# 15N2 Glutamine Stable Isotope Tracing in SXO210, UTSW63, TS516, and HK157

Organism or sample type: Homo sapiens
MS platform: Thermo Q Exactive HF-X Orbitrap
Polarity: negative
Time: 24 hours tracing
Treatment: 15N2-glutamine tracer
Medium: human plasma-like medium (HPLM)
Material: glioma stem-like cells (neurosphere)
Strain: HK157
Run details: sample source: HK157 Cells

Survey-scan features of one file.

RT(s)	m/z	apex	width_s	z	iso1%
523	169.030	1.4e5	29	-	-
523	85.029	7.3e4	19	-	-
523	139.007	5.8e4	15	-	-
523	384.986	5.7e4	14	-	-
523	167.023	5.7e4	16	-	-
523	315.051	5.2e4	8	-	-
523	309.171	5.1e4	12	-	-
523	155.037	3.9e4	33	-	-
524	282.033	4.5e5	10	-	-
524	183.016	4.4e5	8	-	-
524	359.119	1.9e5	7	-	-
524	341.999	1.4e5	9	-	-
524	242.052	1.4e5	8	-	-
524	205.052	1.2e5	10	-	-
524	208.065	1.0e5	23	-	-
524	162.049	9.2e4	14	-	-
524	274.104	6.9e4	5	-	-
524	248.973	6.6e4	106	-	-
524	343.062	6.0e4	7	-	-
524	439.951	5.1e4	13	-	-
524	344.958	5.1e4	14	-	-
524	446.031	4.3e4	8	-	-
524	252.016	4.0e4	19	-	-
525	261.059	4.4e5	7	-	-
525	366.109	4.4e5	8	-	-
525	125.024	3.2e5	8	-	-
525	179.011	2.6e5	7	-	-
525	221.012	2.5e5	8	-	-
525	99.009	1.8e5	8	-	-
525	315.144	1.4e5	17	-	-
525	239.081	1.4e5	7	-	-
525	315.030	1.0e5	19	-	-
525	239.145	1.0e5	7	-	-
525	207.044	9.5e4	9	-	-
525	284.029	7.7e4	10	-	-
525	214.974	6.8e4	8	-	-
525	97.029	6.2e4	10	-	-
525	365.033	4.7e4	5	-	-
525	172.970	4.1e4	27	-	-
525	187.097	4.1e4	45	-	-
